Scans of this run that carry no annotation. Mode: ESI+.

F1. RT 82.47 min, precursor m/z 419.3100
m=71.091 h=9
m=127.021 h=57
m=148.980 h=18
m=167.084 h=3
m=221.282 h=5
m=275.052 h=100
m=293.241 h=26
m=302.295 h=3
m=345.198 h=4
m=359.183 h=7
m=361.153 h=6
m=383.374 h=5
m=401.436 h=28
m=402.294 h=12

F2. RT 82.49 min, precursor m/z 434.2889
m=276.271 h=16
m=321.063 h=38
m=322.060 h=21
m=323.004 h=34
m=335.229 h=41
m=349.211 h=21
m=374.300 h=20
m=375.299 h=22
m=376.233 h=54
m=377.419 h=15
m=399.386 h=28
m=415.234 h=15
m=416.380 h=100
m=417.369 h=68

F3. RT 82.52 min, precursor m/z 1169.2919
m=251.283 h=22
m=578.820 h=27
m=638.599 h=21
m=709.544 h=25
m=828.828 h=17
m=829.700 h=16
m=863.851 h=29
m=883.828 h=29
m=1084.113 h=29
m=1084.984 h=19
m=1126.321 h=40
m=1138.150 h=24
m=1151.261 h=100
m=1152.040 h=26

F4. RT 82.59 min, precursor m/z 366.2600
m=154.187 h=21
m=170.179 h=9
m=225.280 h=8
m=263.325 h=9
m=282.130 h=9
m=288.307 h=13
m=295.269 h=14
m=306.371 h=30
m=307.134 h=11
m=308.357 h=26
m=309.172 h=11
m=324.260 h=7
m=348.316 h=100
m=349.383 h=80

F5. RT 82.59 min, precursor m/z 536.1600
m=149.044 h=51
m=167.055 h=21
m=221.084 h=9
m=223.063 h=8
m=281.050 h=50
m=299.061 h=100
m=320.918 h=16
m=322.914 h=8
m=344.975 h=27
m=358.842 h=11
m=359.027 h=14
m=415.035 h=31
m=417.856 h=49
m=476.869 h=27

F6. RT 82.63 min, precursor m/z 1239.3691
m=634.964 h=15
m=689.726 h=13
m=899.502 h=24
m=1029.967 h=21
m=1071.581 h=14
m=1122.183 h=14
m=1137.096 h=15
m=1139.293 h=16
m=1154.123 h=30
m=1179.787 h=25
m=1195.164 h=18
m=1204.083 h=18
m=1221.682 h=100
m=1222.546 h=26

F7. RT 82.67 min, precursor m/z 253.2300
m=138.028 h=35
m=139.071 h=22
m=140.148 h=10
m=141.103 h=14
m=153.084 h=19
m=154.137 h=26
m=178.116 h=16
m=180.124 h=58
m=181.128 h=91
m=195.244 h=9
m=196.158 h=86
m=210.786 h=17
m=235.190 h=100
m=236.225 h=41

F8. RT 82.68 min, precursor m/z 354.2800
m=103.080 h=100
m=118.100 h=28
m=163.118 h=1
m=175.081 h=61
m=294.243 h=3
m=296.265 h=2
m=318.378 h=1
m=335.372 h=1
m=336.270 h=9
m=337.305 h=33

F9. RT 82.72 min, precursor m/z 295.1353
m=140.131 h=17
m=141.114 h=8
m=178.140 h=10
m=180.222 h=24
m=181.196 h=21
m=182.177 h=13
m=195.229 h=19
m=196.212 h=30
m=220.214 h=11
m=235.184 h=18
m=237.143 h=16
m=238.197 h=100
m=277.254 h=76
m=278.206 h=39

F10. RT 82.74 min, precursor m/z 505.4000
m=323.293 h=7
m=393.222 h=7
m=420.245 h=9
m=421.023 h=11
m=443.409 h=9
m=445.397 h=23
m=446.441 h=10
m=447.242 h=21
m=448.363 h=9
m=469.513 h=9
m=487.451 h=100
m=488.374 h=22
m=496.465 h=16
m=497.160 h=19

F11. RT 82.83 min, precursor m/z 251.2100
m=98.058 h=4
m=124.091 h=17
m=133.166 h=6
m=139.089 h=11
m=152.142 h=5
m=153.094 h=10
m=154.101 h=100
m=179.156 h=14
m=180.215 h=7
m=193.213 h=9
m=194.183 h=27
m=209.122 h=6
m=233.153 h=31
m=234.152 h=18

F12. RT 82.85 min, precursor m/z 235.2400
m=113.104 h=3
m=119.158 h=3
m=132.119 h=31
m=138.150 h=100
m=153.181 h=22
m=165.137 h=2
m=175.132 h=29
m=178.186 h=86
m=179.152 h=6
m=192.155 h=7
m=193.099 h=57
m=207.212 h=5
m=217.190 h=37
m=218.245 h=17

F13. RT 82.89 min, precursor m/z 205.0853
m=109.120 h=4
m=111.139 h=8
m=121.149 h=7
m=147.050 h=19
m=147.975 h=3
m=149.107 h=100
m=158.990 h=6
m=161.190 h=11
m=162.056 h=3
m=163.113 h=92
m=164.045 h=19
m=187.135 h=50
m=188.162 h=36

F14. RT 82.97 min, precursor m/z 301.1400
m=162.211 h=23
m=180.172 h=15
m=181.048 h=9
m=183.213 h=15
m=199.126 h=18
m=240.257 h=53
m=241.203 h=56
m=243.176 h=21
m=245.231 h=52
m=255.246 h=29
m=259.302 h=11
m=267.303 h=9
m=283.251 h=100
m=284.206 h=41

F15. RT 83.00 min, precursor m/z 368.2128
m=132.104 h=100
m=145.065 h=2
m=180.081 h=2
m=283.136 h=2
m=290.233 h=1
m=308.321 h=6
m=310.248 h=3
m=311.176 h=1
m=324.341 h=2
m=326.343 h=3
m=332.287 h=3
m=349.406 h=2
m=350.385 h=12
m=351.330 h=8

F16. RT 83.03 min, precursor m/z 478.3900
m=102.127 h=5
m=109.101 h=4
m=123.117 h=3
m=137.130 h=4
m=167.993 h=7
m=263.900 h=17
m=281.911 h=10
m=304.904 h=15
m=322.914 h=32
m=359.844 h=4
m=360.838 h=62
m=418.855 h=10
m=419.851 h=100
m=437.860 h=4

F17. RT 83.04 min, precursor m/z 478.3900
m=337.332 h=12
m=379.017 h=11
m=393.127 h=15
m=394.240 h=10
m=418.124 h=26
m=419.141 h=26
m=420.345 h=21
m=421.416 h=15
m=437.011 h=22
m=450.661 h=11
m=459.549 h=19
m=460.468 h=100
m=461.381 h=72
m=469.924 h=13

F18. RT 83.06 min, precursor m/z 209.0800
m=111.153 h=4
m=124.071 h=3
m=135.110 h=2
m=138.157 h=4
m=149.026 h=71
m=149.883 h=3
m=152.176 h=30
m=163.172 h=4
m=165.196 h=5
m=166.144 h=3
m=167.048 h=45
m=181.177 h=2
m=191.038 h=100
m=192.136 h=10

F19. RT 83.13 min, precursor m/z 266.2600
m=140.169 h=18
m=152.123 h=20
m=154.128 h=18
m=166.138 h=59
m=167.115 h=68
m=169.168 h=9
m=180.178 h=100
m=194.186 h=59
m=206.155 h=7
m=207.044 h=7
m=208.171 h=8
m=209.158 h=69
m=248.112 h=20
m=249.189 h=9

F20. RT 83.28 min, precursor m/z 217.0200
m=155.163 h=34
m=156.151 h=18
m=157.137 h=100
m=157.984 h=30
m=160.081 h=12
m=161.211 h=5
m=173.073 h=29
m=175.037 h=21
m=176.069 h=34
m=183.203 h=9
m=185.228 h=7
m=189.192 h=13
m=199.136 h=39
m=200.195 h=15

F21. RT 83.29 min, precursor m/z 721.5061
m=110.044 h=2
m=146.983 h=3
m=184.073 h=100
m=185.077 h=9
m=316.784 h=2
m=414.088 h=3
m=460.431 h=2
m=469.197 h=5
m=487.247 h=2
m=520.163 h=3
m=595.336 h=5

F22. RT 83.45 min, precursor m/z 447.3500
m=85.112 h=17
m=99.095 h=15
m=141.083 h=66
m=149.129 h=6
m=235.170 h=7
m=289.089 h=100
m=289.796 h=4
m=307.150 h=31
m=361.905 h=4
m=362.943 h=3
m=387.268 h=4
m=389.246 h=7
m=429.329 h=28
m=430.916 h=25

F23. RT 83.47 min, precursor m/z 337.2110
m=179.167 h=10
m=223.137 h=9
m=238.195 h=11
m=253.175 h=14
m=263.255 h=9
m=277.302 h=28
m=278.214 h=7
m=279.276 h=20
m=280.296 h=20
m=291.296 h=13
m=295.245 h=10
m=318.671 h=8
m=319.364 h=100
m=320.358 h=31

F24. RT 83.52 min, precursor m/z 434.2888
m=290.288 h=13
m=320.951 h=26
m=322.072 h=18
m=323.003 h=15
m=335.272 h=40
m=349.101 h=23
m=374.390 h=23
m=376.185 h=50
m=390.429 h=13
m=398.334 h=21
m=399.484 h=16
m=416.422 h=64
m=417.345 h=100
m=425.778 h=19

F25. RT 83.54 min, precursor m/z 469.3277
m=213.039 h=32
m=329.224 h=25
m=351.176 h=11
m=383.308 h=23
m=384.118 h=15
m=385.179 h=25
m=408.768 h=13
m=409.409 h=36
m=411.258 h=30
m=427.317 h=13
m=433.438 h=13
m=450.542 h=17
m=451.410 h=100
m=452.483 h=71

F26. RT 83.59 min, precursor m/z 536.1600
m=149.044 h=39
m=167.055 h=17
m=221.083 h=9
m=223.063 h=10
m=281.050 h=50
m=299.061 h=100
m=320.918 h=8
m=344.975 h=15
m=359.028 h=17
m=415.035 h=53
m=417.856 h=25
m=451.861 h=7
m=476.869 h=47
m=503.105 h=7

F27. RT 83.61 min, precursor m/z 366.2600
m=139.858 h=23
m=154.119 h=100
m=178.202 h=24
m=215.179 h=22
m=227.149 h=27
m=268.298 h=59
m=284.294 h=88
m=320.291 h=28
m=330.204 h=23
m=349.318 h=23

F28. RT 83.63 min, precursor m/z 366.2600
m=154.124 h=39
m=234.202 h=11
m=267.874 h=22
m=269.297 h=11
m=294.296 h=16
m=304.061 h=12
m=306.233 h=57
m=307.011 h=17
m=308.290 h=21
m=309.191 h=14
m=324.239 h=16
m=348.255 h=100
m=349.223 h=71
m=349.833 h=10

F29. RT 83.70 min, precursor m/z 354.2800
m=103.037 h=100
m=118.108 h=30
m=175.094 h=63
m=294.320 h=2
m=318.246 h=1
m=336.325 h=10
m=337.249 h=34

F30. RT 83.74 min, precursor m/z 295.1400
m=140.150 h=15
m=141.103 h=5
m=180.168 h=19
m=181.125 h=18
m=182.220 h=8
m=195.233 h=12
m=196.134 h=32
m=220.247 h=7
m=235.078 h=8
m=238.249 h=100
m=259.198 h=5
m=267.256 h=4
m=277.256 h=78
m=278.241 h=52

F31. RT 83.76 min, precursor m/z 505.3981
m=283.193 h=9
m=417.296 h=9
m=420.036 h=13
m=421.157 h=9
m=443.431 h=16
m=445.344 h=23
m=447.237 h=17
m=447.912 h=8
m=461.443 h=16
m=463.280 h=20
m=469.516 h=11
m=487.420 h=100
m=488.395 h=23
m=497.010 h=9

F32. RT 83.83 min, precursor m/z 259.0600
m=156.154 h=13
m=157.091 h=12
m=162.100 h=100
m=185.155 h=45
m=199.252 h=43
m=200.188 h=21
m=201.196 h=11
m=202.195 h=25
m=216.212 h=7
m=217.196 h=31
m=229.207 h=24
m=240.194 h=22
m=241.215 h=82
m=242.143 h=30

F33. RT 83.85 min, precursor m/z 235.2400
m=118.132 h=100
m=132.160 h=7
m=136.140 h=6
m=138.161 h=18
m=153.159 h=5
m=174.156 h=1
m=175.134 h=5
m=176.223 h=2
m=178.154 h=19
m=179.042 h=2
m=193.103 h=10
m=207.215 h=1
m=217.201 h=11
m=218.174 h=2

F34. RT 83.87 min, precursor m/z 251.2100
m=98.067 h=5
m=133.124 h=4
m=138.178 h=6
m=139.084 h=12
m=153.144 h=7
m=154.083 h=100
m=179.156 h=17
m=180.091 h=7
m=191.069 h=15
m=193.102 h=6
m=194.114 h=31
m=209.157 h=5
m=233.164 h=33
m=234.172 h=17

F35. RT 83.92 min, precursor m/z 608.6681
m=296.387 h=20
m=352.465 h=22
m=590.824 h=100
m=591.786 h=39

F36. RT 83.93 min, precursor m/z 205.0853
m=101.107 h=4
m=104.097 h=5
m=105.073 h=7
m=135.162 h=14
m=136.125 h=3
m=145.115 h=6
m=146.981 h=13
m=149.114 h=100
m=159.193 h=7
m=161.106 h=5
m=163.094 h=58
m=164.000 h=24
m=187.118 h=42
m=188.089 h=16

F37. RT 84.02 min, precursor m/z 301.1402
m=139.146 h=14
m=140.168 h=26
m=198.233 h=21
m=217.197 h=31
m=219.259 h=35
m=238.238 h=23
m=239.167 h=16
m=240.294 h=67
m=244.228 h=27
m=245.273 h=20
m=255.188 h=13
m=265.293 h=16
m=283.329 h=100
m=284.329 h=50

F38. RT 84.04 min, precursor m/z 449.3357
m=141.122 h=9
m=290.161 h=11
m=291.258 h=8
m=309.068 h=7
m=361.314 h=8
m=364.101 h=10
m=365.231 h=8
m=387.356 h=7
m=389.301 h=16
m=391.200 h=15
m=392.300 h=7
m=407.309 h=7
m=431.440 h=100
m=432.446 h=15

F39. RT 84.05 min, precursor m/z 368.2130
m=132.081 h=100
m=132.920 h=3
m=283.070 h=3
m=308.273 h=7
m=309.196 h=2
m=310.251 h=3
m=323.349 h=1
m=324.287 h=1
m=326.152 h=1
m=340.411 h=2
m=349.366 h=2
m=350.329 h=16
m=351.306 h=5

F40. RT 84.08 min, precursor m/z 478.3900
m=95.085 h=2
m=109.102 h=3
m=122.873 h=2
m=123.117 h=3
m=139.053 h=2
m=167.993 h=7
m=263.903 h=3
m=304.903 h=15
m=322.914 h=36
m=359.842 h=2
m=360.838 h=30
m=418.854 h=9
m=419.852 h=100
m=454.057 h=2

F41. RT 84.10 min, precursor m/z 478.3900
m=393.240 h=16
m=394.214 h=12
m=416.354 h=7
m=418.365 h=29
m=419.183 h=18
m=420.233 h=19
m=421.357 h=12
m=433.395 h=8
m=436.447 h=10
m=442.221 h=14
m=443.292 h=14
m=459.540 h=27
m=460.403 h=100
m=461.393 h=45

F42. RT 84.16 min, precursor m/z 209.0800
m=109.132 h=2
m=111.119 h=4
m=112.143 h=3
m=124.114 h=3
m=135.145 h=2
m=149.019 h=79
m=149.957 h=1
m=152.170 h=24
m=153.122 h=3
m=165.159 h=6
m=167.007 h=48
m=167.889 h=6
m=191.028 h=100
m=192.174 h=12

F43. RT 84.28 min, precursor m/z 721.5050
m=146.982 h=4
m=148.938 h=2
m=159.008 h=2
m=184.073 h=100
m=185.076 h=8
m=189.792 h=3
m=217.241 h=2
m=241.106 h=3
m=415.965 h=3
m=550.176 h=2
m=595.341 h=4
m=692.978 h=3

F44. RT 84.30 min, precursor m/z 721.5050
m=184.112 h=18
m=356.402 h=10
m=580.747 h=18
m=595.414 h=35
m=597.601 h=15
m=605.918 h=12
m=636.186 h=24
m=661.525 h=52
m=662.616 h=24
m=663.760 h=22
m=685.225 h=10
m=685.945 h=17
m=703.612 h=100
m=704.791 h=41

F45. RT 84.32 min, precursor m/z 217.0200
m=59.083 h=19
m=143.101 h=13
m=155.152 h=19
m=156.099 h=14
m=157.032 h=100
m=158.139 h=34
m=159.157 h=15
m=173.142 h=38
m=174.110 h=11
m=175.164 h=11
m=176.026 h=32
m=198.224 h=18
m=199.049 h=66
m=200.068 h=29

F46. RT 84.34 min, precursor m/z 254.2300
m=138.160 h=30
m=139.162 h=24
m=152.125 h=14
m=154.132 h=12
m=178.196 h=17
m=180.197 h=9
m=181.175 h=16
m=194.185 h=13
m=196.190 h=72
m=197.205 h=35
m=212.192 h=12
m=235.234 h=26
m=236.258 h=100
m=237.212 h=31

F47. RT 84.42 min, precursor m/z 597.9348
m=341.398 h=14
m=453.420 h=13
m=465.193 h=15
m=497.705 h=18
m=513.211 h=83
m=538.399 h=53
m=539.414 h=19
m=540.533 h=23
m=551.829 h=13
m=555.735 h=13
m=562.289 h=27
m=579.523 h=89
m=580.583 h=100
m=581.601 h=91

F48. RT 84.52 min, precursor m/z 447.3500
m=85.118 h=22
m=99.065 h=21
m=141.081 h=71
m=148.990 h=8
m=235.115 h=9
m=288.107 h=6
m=289.183 h=100
m=307.132 h=39
m=387.163 h=7
m=389.374 h=5
m=405.326 h=5
m=429.296 h=28
m=430.347 h=5
m=431.191 h=34

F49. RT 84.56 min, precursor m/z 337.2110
m=151.138 h=9
m=179.086 h=14
m=238.227 h=14
m=252.152 h=8
m=253.107 h=12
m=277.177 h=20
m=279.247 h=16
m=281.244 h=13
m=291.219 h=9
m=294.185 h=8
m=295.126 h=15
m=301.300 h=11
m=319.233 h=100
m=320.239 h=12

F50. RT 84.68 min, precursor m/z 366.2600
m=132.120 h=7
m=154.057 h=16
m=282.098 h=6
m=284.308 h=8
m=303.119 h=9
m=306.146 h=26
m=308.195 h=16
m=309.222 h=13
m=320.242 h=8
m=322.263 h=9
m=324.174 h=11
m=331.349 h=15
m=348.294 h=100
m=349.384 h=46

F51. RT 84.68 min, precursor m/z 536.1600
m=149.044 h=38
m=167.055 h=15
m=221.084 h=8
m=223.063 h=9
m=281.050 h=50
m=299.061 h=100
m=320.918 h=13
m=344.975 h=13
m=359.028 h=15
m=415.035 h=51
m=417.856 h=35
m=451.862 h=10
m=476.869 h=68
m=503.106 h=9

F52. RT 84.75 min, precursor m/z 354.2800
m=103.042 h=100
m=118.090 h=35
m=119.089 h=1
m=175.074 h=62
m=294.222 h=1
m=336.350 h=9
m=337.271 h=35

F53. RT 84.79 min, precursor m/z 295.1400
m=138.073 h=8
m=140.179 h=14
m=180.228 h=16
m=181.160 h=18
m=182.184 h=7
m=183.199 h=8
m=195.163 h=9
m=196.164 h=25
m=197.153 h=7
m=220.281 h=5
m=235.185 h=14
m=238.230 h=100
m=277.177 h=49
m=278.223 h=34

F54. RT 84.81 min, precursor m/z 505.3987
m=281.078 h=17
m=351.274 h=10
m=403.494 h=9
m=420.324 h=20
m=421.088 h=8
m=443.780 h=13
m=445.367 h=32
m=446.392 h=12
m=447.376 h=22
m=448.797 h=12
m=459.653 h=8
m=487.525 h=100
m=488.570 h=18
m=497.110 h=22

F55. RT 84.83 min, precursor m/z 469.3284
m=213.133 h=18
m=329.370 h=22
m=381.263 h=13
m=385.301 h=21
m=387.255 h=16
m=409.293 h=34
m=410.261 h=15
m=411.250 h=26
m=427.388 h=18
m=433.352 h=11
m=434.484 h=8
m=451.466 h=100
m=452.454 h=41
m=453.431 h=8

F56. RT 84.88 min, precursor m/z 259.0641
m=162.081 h=99
m=185.076 h=45
m=198.207 h=41
m=199.169 h=70
m=200.176 h=28
m=201.099 h=15
m=202.194 h=29
m=203.212 h=18
m=216.149 h=16
m=217.120 h=21
m=229.177 h=30
m=240.232 h=37
m=241.165 h=100
m=242.226 h=21

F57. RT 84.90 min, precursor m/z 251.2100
m=124.079 h=12
m=139.056 h=12
m=153.144 h=8
m=154.120 h=100
m=175.183 h=3
m=179.137 h=13
m=180.058 h=5
m=191.198 h=9
m=193.136 h=5
m=194.151 h=20
m=195.138 h=4
m=205.152 h=4
m=233.144 h=25
m=234.169 h=14

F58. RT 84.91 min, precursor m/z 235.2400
m=118.126 h=100
m=136.107 h=3
m=138.147 h=19
m=153.139 h=8
m=174.204 h=1
m=175.115 h=6
m=176.085 h=1
m=177.219 h=2
m=178.187 h=24
m=192.220 h=1
m=193.052 h=14
m=217.206 h=10
m=218.244 h=4

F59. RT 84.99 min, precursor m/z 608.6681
m=590.821 h=100
m=591.797 h=39

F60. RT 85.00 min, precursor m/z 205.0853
m=104.113 h=21
m=105.132 h=5
m=108.899 h=6
m=123.161 h=10
m=147.103 h=12
m=148.151 h=10
m=149.028 h=100
m=149.936 h=16
m=158.107 h=9
m=163.114 h=38
m=163.981 h=13
m=187.192 h=26
m=188.175 h=14

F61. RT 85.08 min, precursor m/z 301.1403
m=140.181 h=17
m=169.027 h=23
m=183.114 h=14
m=191.177 h=20
m=204.263 h=24
m=212.231 h=14
m=229.226 h=19
m=237.212 h=16
m=241.165 h=69
m=243.191 h=14
m=244.130 h=50
m=245.179 h=75
m=283.272 h=100
m=284.225 h=41

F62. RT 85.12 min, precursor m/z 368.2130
m=132.087 h=100
m=132.875 h=2
m=283.064 h=2
m=308.153 h=5
m=309.146 h=3
m=310.173 h=2
m=324.218 h=1
m=325.259 h=1
m=332.200 h=2
m=333.229 h=1
m=340.278 h=3
m=349.349 h=3
m=350.268 h=11
m=351.283 h=5

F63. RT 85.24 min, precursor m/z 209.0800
m=110.077 h=4
m=125.083 h=4
m=133.100 h=4
m=139.105 h=4
m=149.008 h=94
m=151.146 h=14
m=152.127 h=29
m=153.185 h=4
m=163.139 h=3
m=167.034 h=52
m=168.044 h=4
m=181.139 h=9
m=191.077 h=100
m=192.038 h=11

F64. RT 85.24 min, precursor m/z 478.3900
m=102.127 h=2
m=107.966 h=2
m=109.101 h=3
m=121.102 h=2
m=167.993 h=2
m=304.903 h=13
m=322.914 h=28
m=331.265 h=2
m=359.851 h=2
m=360.838 h=28
m=418.855 h=8
m=419.851 h=100
m=437.860 h=3
m=478.384 h=8

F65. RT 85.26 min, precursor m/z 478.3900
m=306.290 h=8
m=357.278 h=12
m=393.234 h=22
m=415.308 h=10
m=418.469 h=25
m=419.377 h=9
m=420.287 h=23
m=421.114 h=16
m=434.358 h=8
m=436.796 h=18
m=443.376 h=9
m=456.766 h=8
m=460.266 h=100
m=461.400 h=73

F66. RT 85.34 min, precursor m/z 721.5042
m=146.981 h=4
m=153.198 h=3
m=176.121 h=2
m=184.073 h=100
m=185.076 h=8
m=213.974 h=3
m=328.003 h=3
m=375.238 h=3
m=377.773 h=2
m=378.940 h=3
m=382.817 h=3
m=437.194 h=3
m=469.193 h=4
m=694.145 h=2

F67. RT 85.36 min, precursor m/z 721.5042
m=184.164 h=61
m=595.470 h=59
m=597.669 h=25
m=636.233 h=37
m=637.207 h=24
m=661.780 h=22
m=662.852 h=21
m=663.642 h=17
m=678.618 h=18
m=685.982 h=18
m=686.966 h=16
m=702.915 h=54
m=703.762 h=100
m=704.736 h=60

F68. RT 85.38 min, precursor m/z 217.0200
m=145.143 h=7
m=155.178 h=6
m=156.140 h=17
m=157.125 h=100
m=158.087 h=30
m=159.139 h=9
m=161.197 h=11
m=173.084 h=30
m=174.042 h=9
m=175.094 h=17
m=176.011 h=29
m=198.173 h=7
m=199.249 h=52
m=200.004 h=11

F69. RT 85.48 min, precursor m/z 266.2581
m=113.113 h=9
m=140.122 h=19
m=141.153 h=8
m=152.167 h=30
m=166.181 h=76
m=167.193 h=81
m=168.155 h=5
m=194.242 h=72
m=206.089 h=11
m=208.262 h=18
m=209.214 h=100
m=223.261 h=6
m=224.183 h=7
m=248.306 h=34

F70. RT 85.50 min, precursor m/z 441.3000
m=185.203 h=22
m=213.241 h=8
m=269.308 h=9
m=309.331 h=7
m=315.328 h=26
m=356.123 h=19
m=357.231 h=30
m=381.290 h=42
m=383.370 h=14
m=395.371 h=13
m=405.386 h=8
m=423.358 h=100
m=424.451 h=23
m=432.930 h=12

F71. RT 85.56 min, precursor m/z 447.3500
m=99.106 h=19
m=141.098 h=77
m=149.034 h=5
m=235.135 h=8
m=289.170 h=100
m=307.277 h=36
m=329.030 h=3
m=362.185 h=3
m=387.191 h=5
m=389.215 h=5
m=411.391 h=7
m=429.378 h=23
m=430.529 h=21
m=431.218 h=21

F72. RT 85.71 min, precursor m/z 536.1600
m=149.045 h=38
m=167.055 h=18
m=221.084 h=8
m=223.063 h=7
m=281.050 h=50
m=299.061 h=100
m=320.918 h=11
m=344.976 h=13
m=359.028 h=16
m=415.036 h=50
m=417.856 h=27
m=451.862 h=8
m=476.869 h=60
m=503.105 h=8

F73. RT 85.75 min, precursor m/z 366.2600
m=154.064 h=15
m=240.264 h=8
m=266.276 h=8
m=268.291 h=12
m=280.267 h=9
m=282.151 h=12
m=306.207 h=27
m=307.149 h=12
m=308.206 h=25
m=309.144 h=8
m=322.210 h=9
m=331.398 h=8
m=348.291 h=100
m=349.267 h=45

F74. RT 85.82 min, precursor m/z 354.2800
m=103.061 h=100
m=118.086 h=35
m=163.199 h=1
m=175.093 h=60
m=175.833 h=2
m=269.202 h=1
m=294.257 h=3
m=296.246 h=2
m=312.190 h=1
m=336.354 h=9
m=337.247 h=33

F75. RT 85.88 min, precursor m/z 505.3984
m=283.125 h=11
m=415.315 h=7
m=417.252 h=13
m=421.070 h=10
m=433.445 h=7
m=445.337 h=23
m=446.440 h=9
m=447.246 h=25
m=461.370 h=18
m=463.199 h=10
m=469.514 h=8
m=487.392 h=100
m=488.403 h=13
m=497.040 h=34

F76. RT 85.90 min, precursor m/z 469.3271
m=213.085 h=18
m=329.286 h=19
m=383.190 h=10
m=384.191 h=15
m=385.222 h=33
m=409.447 h=72
m=410.344 h=24
m=411.346 h=18
m=412.198 h=13
m=425.142 h=10
m=450.482 h=22
m=451.380 h=100
m=452.431 h=67
m=461.029 h=12

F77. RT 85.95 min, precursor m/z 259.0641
m=140.091 h=8
m=144.073 h=8
m=157.026 h=9
m=159.135 h=8
m=162.162 h=100
m=185.180 h=47
m=199.191 h=64
m=200.192 h=19
m=203.201 h=10
m=216.244 h=12
m=217.217 h=40
m=229.199 h=20
m=241.265 h=69
m=242.230 h=20

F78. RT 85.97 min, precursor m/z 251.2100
m=98.046 h=5
m=124.083 h=13
m=134.124 h=6
m=139.146 h=11
m=153.162 h=11
m=154.101 h=100
m=179.148 h=14
m=180.175 h=4
m=191.138 h=14
m=193.143 h=6
m=194.140 h=24
m=209.190 h=4
m=233.190 h=31
m=234.178 h=20

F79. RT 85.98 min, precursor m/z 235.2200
m=112.146 h=1
m=118.102 h=100
m=132.134 h=8
m=138.097 h=21
m=153.177 h=5
m=161.073 h=1
m=165.210 h=1
m=175.091 h=6
m=176.060 h=1
m=177.167 h=1
m=178.210 h=20
m=193.057 h=14
m=217.212 h=7
m=218.233 h=4

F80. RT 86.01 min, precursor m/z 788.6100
m=184.038 h=100
m=184.894 h=13
m=552.726 h=70
m=603.613 h=64
m=670.009 h=4
m=684.652 h=4
m=703.280 h=7
m=728.953 h=13
m=730.740 h=11
m=745.765 h=4
m=752.715 h=5
m=770.035 h=11
m=770.879 h=25
m=771.727 h=20

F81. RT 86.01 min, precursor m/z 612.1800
m=149.044 h=15
m=221.083 h=19
m=223.080 h=9
m=239.094 h=15
m=281.049 h=7
m=285.009 h=12
m=287.006 h=7
m=299.061 h=14
m=300.062 h=7
m=301.058 h=11
m=355.069 h=61
m=356.069 h=39
m=357.066 h=100
m=417.034 h=13

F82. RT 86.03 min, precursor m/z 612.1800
m=221.165 h=5
m=281.048 h=4
m=283.215 h=7
m=355.096 h=66
m=356.154 h=44
m=357.116 h=100
m=371.210 h=4
m=373.172 h=7
m=527.220 h=9
m=554.488 h=5
m=579.249 h=9
m=593.751 h=23
m=594.586 h=22
m=595.496 h=17

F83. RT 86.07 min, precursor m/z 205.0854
m=104.120 h=11
m=114.047 h=9
m=121.142 h=8
m=134.109 h=10
m=135.124 h=23
m=145.066 h=7
m=147.007 h=47
m=149.069 h=97
m=151.173 h=6
m=163.089 h=100
m=169.199 h=4
m=177.181 h=44
m=187.148 h=21
m=187.971 h=25

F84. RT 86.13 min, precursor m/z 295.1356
m=138.139 h=5
m=138.971 h=4
m=179.225 h=5
m=180.179 h=24
m=183.193 h=7
m=196.203 h=17
m=197.112 h=6
m=207.161 h=5
m=235.236 h=8
m=238.234 h=100
m=239.063 h=10
m=259.304 h=4
m=277.260 h=49
m=278.291 h=27

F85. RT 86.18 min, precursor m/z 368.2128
m=132.121 h=100
m=283.119 h=1
m=306.357 h=2
m=308.154 h=5
m=309.189 h=2
m=310.256 h=3
m=315.379 h=1
m=324.347 h=1
m=326.233 h=2
m=332.367 h=1
m=333.259 h=1
m=349.376 h=2
m=350.263 h=18
m=351.234 h=6

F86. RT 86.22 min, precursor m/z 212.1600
m=58.084 h=14
m=113.096 h=25
m=114.064 h=14
m=126.110 h=32
m=138.144 h=10
m=139.178 h=32
m=140.146 h=74
m=152.165 h=46
m=153.193 h=40
m=154.145 h=96
m=155.153 h=100
m=168.106 h=10
m=194.130 h=61
m=195.206 h=26

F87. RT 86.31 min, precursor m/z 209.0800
m=111.150 h=3
m=112.092 h=2
m=139.149 h=3
m=147.191 h=3
m=149.020 h=79
m=150.079 h=5
m=151.187 h=6
m=152.115 h=28
m=163.210 h=4
m=166.194 h=4
m=167.066 h=43
m=168.148 h=3
m=191.034 h=100
m=192.055 h=8

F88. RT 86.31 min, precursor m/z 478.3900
m=97.102 h=2
m=107.966 h=2
m=123.116 h=2
m=167.994 h=5
m=210.066 h=2
m=263.899 h=2
m=304.903 h=15
m=322.914 h=29
m=326.922 h=2
m=357.140 h=2
m=359.843 h=3
m=360.837 h=28
m=418.853 h=9
m=419.851 h=100

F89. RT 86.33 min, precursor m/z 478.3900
m=357.427 h=8
m=393.169 h=25
m=405.400 h=9
m=418.452 h=26
m=419.369 h=9
m=420.319 h=21
m=421.350 h=13
m=442.407 h=11
m=443.496 h=10
m=449.244 h=9
m=459.543 h=19
m=460.450 h=100
m=461.399 h=55
m=469.021 h=10

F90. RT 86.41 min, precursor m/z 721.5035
m=172.853 h=3
m=184.073 h=100
m=185.076 h=11
m=255.164 h=3
m=309.066 h=3
m=327.077 h=3
m=331.334 h=2
m=342.904 h=3
m=350.350 h=2
m=469.190 h=8
m=595.336 h=4
m=597.428 h=3
m=636.290 h=2
m=712.170 h=2

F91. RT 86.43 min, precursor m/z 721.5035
m=184.117 h=25
m=595.416 h=53
m=597.670 h=17
m=606.586 h=17
m=636.044 h=23
m=661.065 h=31
m=661.818 h=18
m=662.759 h=12
m=663.837 h=18
m=677.050 h=12
m=685.947 h=16
m=702.825 h=34
m=703.723 h=100
m=704.672 h=38

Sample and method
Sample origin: Homo sapiens
MS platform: LTQ Orbitrap Velos
Sample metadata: method: lipidomics LC-MS/MS positive mode, HSS T3 column, LTQ Orbitrap Velos; time: 48 h; material: primary human airway epithelial cells; treatment: mock infection
Study: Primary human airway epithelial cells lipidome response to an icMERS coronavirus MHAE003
